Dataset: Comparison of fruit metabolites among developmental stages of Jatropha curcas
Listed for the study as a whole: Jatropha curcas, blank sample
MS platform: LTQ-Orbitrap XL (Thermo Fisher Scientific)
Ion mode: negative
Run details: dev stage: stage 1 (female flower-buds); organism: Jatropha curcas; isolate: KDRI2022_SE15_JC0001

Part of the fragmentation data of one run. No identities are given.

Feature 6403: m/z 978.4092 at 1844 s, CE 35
<peaks>
961.7399 : 35.1
961.0232 : 100.0
947.0083 : 18.2
944.2795 : 17.0
943.1380 : 17.0
942.5206 : 20.3
935.1943 : 21.5
918.2503 : 13.7
792.8117 : 15.9
778.3027 : 20.0
740.1900 : 21.5
643.2125 : 13.6
637.4222 : 34.3
526.5450 : 10.2
523.5776 : 12.7
490.9404 : 24.9
</peaks>

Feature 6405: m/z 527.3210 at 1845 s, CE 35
<peaks>
509.3001 : 100.0
491.3392 : 7.9
483.1567 : 16.0
465.2684 : 37.5
464.5511 : 5.5
447.3007 : 8.3
439.1559 : 4.9
403.3558 : 3.5
321.3212 : 10.2
312.9446 : 5.8
311.3146 : 3.3
295.2780 : 96.7
277.3026 : 5.3
269.2672 : 57.5
251.2899 : 36.0
177.0827 : 11.4
151.1080 : 56.1
</peaks>

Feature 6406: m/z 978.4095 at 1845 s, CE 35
<peaks>
960.6328 : 100.0
959.3938 : 28.7
933.9941 : 44.0
904.4777 : 24.3
832.5352 : 35.2
628.4821 : 54.9
591.5462 : 63.0
495.1325 : 37.4
</peaks>

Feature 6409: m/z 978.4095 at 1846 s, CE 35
<peaks>
960.9405 : 100.0
943.6934 : 33.0
919.1310 : 14.4
901.3702 : 20.0
759.0059 : 13.0
710.0867 : 17.3
665.7735 : 47.0
632.0916 : 17.2
630.1004 : 21.5
545.4072 : 25.8
412.0105 : 30.0
</peaks>

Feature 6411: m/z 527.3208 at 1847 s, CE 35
<peaks>
509.3232 : 100.0
491.4288 : 6.4
483.1446 : 17.4
465.0862 : 36.4
447.3676 : 8.0
439.0980 : 4.7
321.3802 : 5.3
312.7247 : 4.0
295.2694 : 94.5
277.3159 : 4.4
269.2963 : 50.2
251.1944 : 32.4
177.1476 : 5.8
151.1495 : 37.2
</peaks>

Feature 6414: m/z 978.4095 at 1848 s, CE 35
<peaks>
946.1739 : 41.5
943.0664 : 100.0
937.1918 : 59.6
934.8433 : 34.5
932.3780 : 37.5
832.4037 : 89.0
798.2057 : 41.1
717.6584 : 93.1
620.3670 : 33.8
591.2457 : 30.7
427.3734 : 44.8
</peaks>

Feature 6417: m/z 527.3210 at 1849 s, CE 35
<peaks>
509.2261 : 100.0
483.2557 : 16.9
465.1000 : 35.6
464.4957 : 4.8
447.0417 : 8.0
439.1758 : 9.7
365.1712 : 3.2
347.4041 : 3.3
321.2195 : 7.8
313.0668 : 10.5
295.2713 : 90.1
277.2054 : 6.5
269.2397 : 54.5
251.3104 : 42.2
177.1644 : 10.5
151.0151 : 53.2
</peaks>

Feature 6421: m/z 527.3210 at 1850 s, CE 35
<peaks>
510.3416 : 48.5
509.1794 : 100.0
484.2300 : 8.7
483.1453 : 16.1
466.1324 : 19.0
465.0451 : 40.6
447.2858 : 10.4
440.2614 : 7.3
439.3420 : 8.0
312.8007 : 10.1
311.0404 : 7.0
296.3080 : 9.6
295.2405 : 69.5
270.2969 : 14.8
269.1833 : 36.6
251.2019 : 22.9
152.0911 : 13.3
151.0872 : 33.1
</peaks>

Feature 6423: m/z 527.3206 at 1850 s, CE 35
<peaks>
509.3403 : 100.0
508.6742 : 20.9
495.2191 : 6.1
491.3306 : 7.8
483.2719 : 15.6
465.1423 : 41.8
447.2238 : 9.8
439.1860 : 6.0
425.3807 : 4.1
365.3627 : 3.1
321.3975 : 11.9
295.2230 : 98.0
269.2416 : 67.4
251.2912 : 43.0
177.1059 : 7.1
151.0988 : 50.8
</peaks>

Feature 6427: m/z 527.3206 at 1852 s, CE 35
<peaks>
510.2854 : 38.2
509.2407 : 100.0
484.1382 : 7.3
483.2579 : 18.8
466.2177 : 17.4
465.2017 : 42.2
448.4312 : 4.9
447.1113 : 5.1
313.0741 : 7.4
296.3367 : 25.7
295.2361 : 67.5
270.2015 : 6.4
269.2762 : 46.9
252.2921 : 8.4
251.2543 : 30.5
177.1422 : 9.3
152.1112 : 6.5
150.9849 : 39.8
</peaks>

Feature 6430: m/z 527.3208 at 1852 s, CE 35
<peaks>
512.6825 : 3.6
509.3109 : 100.0
491.1424 : 9.3
483.2609 : 13.3
465.1676 : 38.8
447.0591 : 6.1
439.3186 : 4.4
321.2253 : 6.5
312.7553 : 11.7
295.2945 : 84.7
277.2451 : 5.7
269.1979 : 38.2
251.2726 : 27.1
177.1155 : 5.9
151.1121 : 54.4
</peaks>

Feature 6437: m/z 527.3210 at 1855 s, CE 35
<peaks>
509.2787 : 100.0
508.6059 : 21.3
495.0317 : 10.3
483.3228 : 19.6
465.1333 : 39.2
451.1430 : 6.0
447.2593 : 12.0
439.1866 : 10.0
421.1954 : 3.8
365.3528 : 4.4
321.2552 : 8.1
312.9474 : 14.4
295.3076 : 84.3
277.2750 : 5.3
269.2294 : 44.6
251.3019 : 39.5
177.0730 : 8.0
151.0781 : 51.2
</peaks>

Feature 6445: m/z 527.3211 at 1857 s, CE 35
<peaks>
518.7304 : 8.3
509.4105 : 100.0
508.4069 : 32.1
495.1132 : 6.0
491.4633 : 12.6
490.8254 : 5.3
483.1057 : 26.2
480.8876 : 5.6
465.3793 : 19.9
464.6812 : 11.6
447.4973 : 6.1
365.4195 : 6.5
347.3452 : 5.7
321.3026 : 6.2
295.2600 : 86.9
269.2047 : 46.3
251.2375 : 37.4
151.1601 : 31.2
</peaks>

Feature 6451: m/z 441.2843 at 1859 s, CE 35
<peaks>
423.2711 : 44.5
405.3492 : 6.5
397.0211 : 19.6
379.2550 : 72.6
339.1392 : 22.8
337.2427 : 5.0
325.1810 : 8.7
297.3626 : 15.1
285.3551 : 3.2
271.3216 : 10.3
220.9807 : 100.0
218.9013 : 88.7
163.0496 : 13.6
161.0874 : 16.7
151.0705 : 3.8
125.0673 : 10.1
</peaks>

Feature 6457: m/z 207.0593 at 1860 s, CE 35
<peaks>
189.1782 : 6.7
173.0301 : 100.0
163.1093 : 4.5
161.1069 : 14.4
74.0528 : 36.1
</peaks>

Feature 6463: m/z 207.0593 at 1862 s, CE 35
<peaks>
189.0905 : 6.1
173.0424 : 100.0
163.0912 : 4.0
161.0621 : 8.1
134.1165 : 4.5
74.0121 : 35.5
</peaks>

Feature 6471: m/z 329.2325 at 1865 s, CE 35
<peaks>
311.2402 : 52.6
309.2929 : 8.8
293.2596 : 44.4
291.3134 : 5.4
229.1344 : 100.0
211.1619 : 56.9
209.1900 : 5.5
201.1648 : 5.0
199.2530 : 4.1
185.1604 : 5.2
171.1537 : 70.0
</peaks>

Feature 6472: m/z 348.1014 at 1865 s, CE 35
<peaks>
304.1226 : 85.1
207.1124 : 100.0
</peaks>

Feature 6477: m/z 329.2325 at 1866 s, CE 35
<peaks>
311.2277 : 55.2
309.3084 : 10.9
293.2737 : 44.7
291.3051 : 6.1
229.1557 : 100.0
211.1935 : 60.6
209.2058 : 4.5
201.2268 : 5.3
199.2570 : 3.5
185.1527 : 4.0
183.1518 : 4.7
171.0845 : 72.6
</peaks>

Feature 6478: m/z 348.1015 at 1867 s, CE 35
<peaks>
304.0380 : 86.5
207.0192 : 100.0
</peaks>

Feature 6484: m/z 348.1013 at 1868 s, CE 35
<peaks>
304.0703 : 84.9
207.0375 : 100.0
</peaks>

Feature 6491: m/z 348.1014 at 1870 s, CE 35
<peaks>
304.1097 : 81.4
207.1373 : 100.0
</peaks>

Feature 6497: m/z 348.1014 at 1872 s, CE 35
<peaks>
303.9944 : 85.4
207.0449 : 100.0
</peaks>

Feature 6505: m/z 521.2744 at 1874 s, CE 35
<peaks>
503.2559 : 26.2
485.3452 : 5.8
477.2640 : 26.8
459.2568 : 32.9
395.2134 : 100.0
393.2954 : 3.1
377.2563 : 47.4
359.3848 : 4.1
351.3281 : 18.6
</peaks>

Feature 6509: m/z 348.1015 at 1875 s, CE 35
<peaks>
304.0373 : 77.2
207.0488 : 100.0
</peaks>

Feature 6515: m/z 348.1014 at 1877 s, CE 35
<peaks>
304.0492 : 79.2
207.0998 : 100.0
</peaks>

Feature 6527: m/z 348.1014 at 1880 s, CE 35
<peaks>
304.0398 : 79.8
207.0783 : 100.0
</peaks>

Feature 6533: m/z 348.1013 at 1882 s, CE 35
<peaks>
304.0468 : 85.2
207.0583 : 100.0
</peaks>

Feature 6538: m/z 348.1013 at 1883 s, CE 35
<peaks>
304.0682 : 79.1
207.0270 : 100.0
</peaks>

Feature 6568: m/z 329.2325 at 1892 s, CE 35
<peaks>
311.2679 : 27.8
309.2836 : 3.9
293.3520 : 30.2
229.1594 : 9.6
213.1721 : 3.1
211.2220 : 10.2
201.1302 : 6.3
171.1774 : 100.0
157.1918 : 4.1
139.1488 : 7.3
</peaks>

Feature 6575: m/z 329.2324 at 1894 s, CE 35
<peaks>
311.2791 : 29.7
309.3003 : 3.4
293.1405 : 27.7
229.2054 : 15.6
213.0545 : 3.4
211.2061 : 9.2
201.1490 : 6.3
171.1202 : 100.0
157.1818 : 5.1
127.1183 : 3.6
</peaks>

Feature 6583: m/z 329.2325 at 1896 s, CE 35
<peaks>
311.2877 : 33.4
309.2025 : 5.7
293.2720 : 32.2
229.1772 : 20.1
211.1799 : 15.6
201.2331 : 5.3
177.1945 : 3.4
171.0954 : 100.0
157.2050 : 4.6
139.1152 : 8.0
</peaks>

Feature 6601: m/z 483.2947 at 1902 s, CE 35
<peaks>
465.3196 : 26.4
447.1142 : 15.4
439.0597 : 13.8
421.3400 : 100.0
420.7106 : 11.0
403.1201 : 26.0
321.2632 : 3.2
295.2682 : 12.2
269.3039 : 16.1
251.2299 : 6.1
151.1102 : 46.1
</peaks>

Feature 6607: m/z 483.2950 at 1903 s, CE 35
<peaks>
465.3311 : 30.8
447.1917 : 10.4
439.2672 : 7.9
421.1805 : 100.0
403.2236 : 13.4
395.1790 : 4.9
295.1978 : 12.9
269.2733 : 10.6
151.1214 : 29.5
</peaks>

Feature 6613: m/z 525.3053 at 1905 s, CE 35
<peaks>
507.2560 : 42.5
489.0991 : 4.0
481.2184 : 5.2
463.1208 : 27.9
445.1818 : 17.3
419.2834 : 5.4
363.3532 : 12.2
345.2287 : 4.1
337.2800 : 8.3
319.2219 : 21.4
311.2751 : 100.0
283.1612 : 16.4
265.2089 : 12.3
240.9615 : 23.1
197.0401 : 6.8
179.0364 : 5.2
153.0445 : 9.6
151.1904 : 5.6
</peaks>

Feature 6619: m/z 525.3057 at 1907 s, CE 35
<peaks>
507.2146 : 54.9
481.2239 : 6.0
466.8911 : 6.5
463.2187 : 34.7
445.2186 : 11.5
419.3495 : 5.7
363.1138 : 15.4
345.3646 : 3.7
337.2460 : 7.9
319.3671 : 24.0
311.3470 : 100.0
283.2545 : 11.9
265.2322 : 17.2
241.1369 : 26.3
196.8359 : 5.5
179.1042 : 3.5
153.0892 : 11.8
151.0213 : 7.2
</peaks>

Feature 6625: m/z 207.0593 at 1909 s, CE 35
<peaks>
189.1224 : 10.4
173.0746 : 100.0
163.1266 : 8.4
161.1578 : 13.1
109.1165 : 3.1
83.8772 : 3.7
73.9726 : 44.0
</peaks>

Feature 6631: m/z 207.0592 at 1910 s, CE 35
<peaks>
189.0691 : 8.1
180.0497 : 3.8
173.1025 : 100.0
160.9783 : 14.4
134.1607 : 3.1
74.0581 : 30.4
</peaks>

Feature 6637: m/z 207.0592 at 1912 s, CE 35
<peaks>
189.0231 : 11.2
173.0502 : 100.0
163.0404 : 5.3
161.1540 : 14.4
134.0076 : 4.0
74.0151 : 46.1
</peaks>

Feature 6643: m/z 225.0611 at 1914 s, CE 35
<peaks>
207.1364 : 13.1
181.1410 : 3.1
179.1338 : 100.0
</peaks>

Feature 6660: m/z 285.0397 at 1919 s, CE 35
<peaks>
267.1677 : 36.4
257.1382 : 64.1
243.0778 : 54.6
241.0923 : 54.2
239.0620 : 66.3
229.0449 : 64.2
215.1184 : 36.1
214.0967 : 48.5
213.1331 : 59.3
211.0644 : 26.1
201.2339 : 21.9
199.0688 : 24.3
187.0338 : 24.8
185.1452 : 59.6
173.0471 : 22.3
171.2197 : 24.1
169.1927 : 55.4
150.9951 : 100.0
</peaks>

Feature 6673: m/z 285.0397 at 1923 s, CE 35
<peaks>
267.1317 : 37.3
257.0562 : 100.0
243.1084 : 69.5
241.0684 : 65.1
239.0955 : 65.7
228.9297 : 76.3
215.0869 : 31.1
214.1318 : 34.6
213.1057 : 85.3
211.1233 : 51.1
199.1236 : 23.4
187.1167 : 29.0
185.0378 : 83.1
173.0437 : 22.8
169.0840 : 54.7
163.1332 : 24.9
154.0806 : 41.8
151.0392 : 81.6
</peaks>

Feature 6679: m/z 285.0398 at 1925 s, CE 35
<peaks>
267.0823 : 38.6
257.1228 : 86.7
243.0953 : 61.7
241.0787 : 61.2
239.0483 : 55.0
229.1054 : 100.0
215.1335 : 29.4
214.0273 : 50.2
213.0405 : 60.7
211.0969 : 33.8
199.0288 : 28.8
187.1224 : 26.6
185.1662 : 53.5
173.0788 : 31.4
169.1724 : 43.3
154.0257 : 40.8
151.0543 : 85.0
145.1350 : 26.6
</peaks>

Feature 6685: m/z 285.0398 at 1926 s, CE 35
<peaks>
267.0473 : 25.5
257.1860 : 86.5
243.0491 : 64.3
241.1725 : 47.2
239.0081 : 81.2
229.0777 : 87.5
215.1086 : 41.3
214.1458 : 36.4
213.1548 : 54.9
211.1233 : 33.0
199.0956 : 25.5
195.1693 : 27.2
187.1296 : 34.0
185.1300 : 57.7
173.0917 : 28.0
169.1410 : 62.3
154.1102 : 31.3
151.1081 : 100.0
</peaks>

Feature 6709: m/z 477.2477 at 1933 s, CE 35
<peaks>
459.2568 : 40.1
433.2951 : 58.0
351.3123 : 100.0
333.2538 : 7.0
</peaks>

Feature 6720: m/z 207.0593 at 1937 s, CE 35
<peaks>
189.1331 : 10.7
173.0242 : 100.0
163.0742 : 5.5
161.0900 : 13.1
74.0648 : 32.3
</peaks>

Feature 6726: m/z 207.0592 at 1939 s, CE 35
<peaks>
189.1376 : 6.5
173.1366 : 100.0
163.0709 : 4.2
161.1010 : 11.3
74.0258 : 38.5
</peaks>

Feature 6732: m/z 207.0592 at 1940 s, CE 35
<peaks>
189.1164 : 6.6
173.1581 : 100.0
164.0963 : 3.1
163.1305 : 5.6
161.0646 : 12.3
134.0333 : 4.1
84.0521 : 3.5
74.0696 : 40.1
</peaks>

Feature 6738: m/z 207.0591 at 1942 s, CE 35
<peaks>
189.1041 : 11.9
173.1198 : 100.0
163.0588 : 6.0
161.1142 : 13.3
74.0656 : 32.3
</peaks>

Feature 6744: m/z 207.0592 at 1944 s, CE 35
<peaks>
189.0458 : 7.0
173.1349 : 100.0
163.2107 : 4.2
160.9843 : 7.9
74.0805 : 33.9
</peaks>

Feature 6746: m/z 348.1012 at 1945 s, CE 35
<peaks>
304.0541 : 80.0
207.0133 : 100.0
</peaks>

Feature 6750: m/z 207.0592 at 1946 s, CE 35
<peaks>
189.0496 : 6.4
173.1175 : 100.0
163.1131 : 4.9
161.1103 : 6.2
73.9980 : 31.1
</peaks>

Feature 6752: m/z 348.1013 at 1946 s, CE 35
<peaks>
304.0308 : 93.0
207.0675 : 100.0
</peaks>

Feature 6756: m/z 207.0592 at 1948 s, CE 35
<peaks>
189.0640 : 9.1
173.1757 : 100.0
161.0232 : 11.1
74.0551 : 37.9
</peaks>

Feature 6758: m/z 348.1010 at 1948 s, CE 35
<peaks>
304.0498 : 84.0
207.0464 : 100.0
</peaks>

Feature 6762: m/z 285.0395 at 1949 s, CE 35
<peaks>
268.0787 : 9.1
267.0560 : 4.2
258.1633 : 3.8
257.1526 : 47.8
256.1173 : 24.1
255.1054 : 6.8
243.0709 : 5.0
242.1142 : 9.9
241.0334 : 100.0
239.1230 : 6.9
224.1818 : 3.6
213.1750 : 4.6
212.0110 : 5.3
211.0487 : 14.1
195.1150 : 3.2
151.0296 : 3.7
</peaks>

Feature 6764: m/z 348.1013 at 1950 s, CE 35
<peaks>
304.0479 : 76.4
207.0750 : 100.0
</peaks>

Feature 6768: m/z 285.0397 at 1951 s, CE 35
<peaks>
268.1265 : 6.5
266.9994 : 5.4
258.2027 : 3.6
257.0864 : 51.0
256.1264 : 19.1
255.1442 : 8.1
243.0886 : 4.0
242.1435 : 10.4
241.0369 : 100.0
239.1604 : 9.2
224.1249 : 4.9
213.1010 : 4.8
212.1942 : 3.7
211.1527 : 15.7
195.1290 : 4.0
151.0129 : 3.6
</peaks>

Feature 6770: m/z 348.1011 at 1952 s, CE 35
<peaks>
304.1066 : 83.7
207.0691 : 100.0
</peaks>

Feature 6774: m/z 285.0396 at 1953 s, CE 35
<peaks>
268.0480 : 8.0
267.1335 : 4.1
258.0881 : 5.2
257.0829 : 52.7
256.0815 : 20.4
255.0613 : 8.6
243.0960 : 3.6
242.1031 : 10.5
241.0462 : 100.0
239.1178 : 7.2
229.1802 : 6.5
224.1005 : 5.3
213.1910 : 5.6
212.1423 : 6.4
211.0497 : 17.0
195.1644 : 4.8
169.2120 : 3.7
151.0444 : 3.5
</peaks>

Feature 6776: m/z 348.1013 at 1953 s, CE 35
<peaks>
304.0262 : 78.9
207.0918 : 100.0
</peaks>

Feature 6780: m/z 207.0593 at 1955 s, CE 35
<peaks>
189.1539 : 9.0
173.0364 : 100.0
163.1069 : 3.7
161.0155 : 9.7
73.9809 : 36.9
</peaks>

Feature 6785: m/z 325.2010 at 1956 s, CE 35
<peaks>
307.1858 : 100.0
</peaks>

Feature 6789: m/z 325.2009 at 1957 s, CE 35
<peaks>
307.2139 : 100.0
</peaks>

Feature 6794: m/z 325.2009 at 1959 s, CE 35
<peaks>
307.2061 : 100.0
209.2463 : 3.0
</peaks>

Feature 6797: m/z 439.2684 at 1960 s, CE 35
<peaks>
421.3220 : 28.3
403.3896 : 4.4
395.1657 : 5.1
393.3876 : 4.2
377.3493 : 100.0
359.4297 : 4.2
351.3949 : 4.2
337.3060 : 8.3
335.3965 : 4.6
319.2335 : 5.1
295.2701 : 7.4
277.2815 : 3.4
269.2812 : 9.5
219.0267 : 23.0
125.0958 : 18.2
</peaks>

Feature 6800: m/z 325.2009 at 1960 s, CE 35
<peaks>
307.1389 : 100.0
209.3083 : 3.1
</peaks>

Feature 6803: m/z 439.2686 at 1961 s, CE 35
<peaks>
421.3081 : 18.3
403.2603 : 3.5
395.2404 : 5.3
393.3239 : 4.2
377.3065 : 100.0
359.2360 : 5.6
351.2777 : 4.3
337.2738 : 3.7
335.3959 : 6.3
319.3132 : 4.2
301.3411 : 3.2
295.2971 : 9.2
251.1794 : 6.8
218.9689 : 14.1
151.0877 : 3.6
125.0722 : 18.1
</peaks>

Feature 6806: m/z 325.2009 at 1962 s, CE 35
<peaks>
307.2017 : 100.0
209.1808 : 3.0
</peaks>

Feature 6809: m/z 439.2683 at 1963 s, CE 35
<peaks>
421.2662 : 27.8
395.3488 : 3.9
393.3341 : 3.3
377.2809 : 100.0
359.3580 : 4.6
351.2088 : 7.6
337.2486 : 7.6
335.2373 : 4.3
319.2252 : 4.4
301.2584 : 4.3
295.3293 : 8.8
269.2756 : 8.8
251.2780 : 9.6
219.0709 : 11.1
125.0126 : 20.3
</peaks>

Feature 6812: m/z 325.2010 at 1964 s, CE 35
<peaks>
307.2065 : 100.0
209.2906 : 3.0
</peaks>

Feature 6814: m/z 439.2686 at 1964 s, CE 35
<peaks>
421.1347 : 21.9
403.2779 : 3.5
395.3667 : 4.6
393.1816 : 3.4
377.3146 : 100.0
351.3743 : 6.6
337.2423 : 7.3
335.3241 : 4.4
319.2986 : 6.5
301.3310 : 3.2
295.1799 : 8.6
269.3039 : 7.0
251.2422 : 9.3
218.9402 : 9.9
151.1264 : 3.6
125.0610 : 14.8
</peaks>

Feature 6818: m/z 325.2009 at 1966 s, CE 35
<peaks>
307.2033 : 100.0
</peaks>

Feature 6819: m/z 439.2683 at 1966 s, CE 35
<peaks>
421.1734 : 21.4
395.0688 : 5.1
377.2245 : 100.0
359.3004 : 4.9
351.2728 : 4.5
337.2820 : 5.3
335.2291 : 5.8
319.2153 : 3.5
295.3657 : 8.8
269.2732 : 5.7
251.2002 : 10.7
218.9575 : 10.9
125.0420 : 14.1
</peaks>
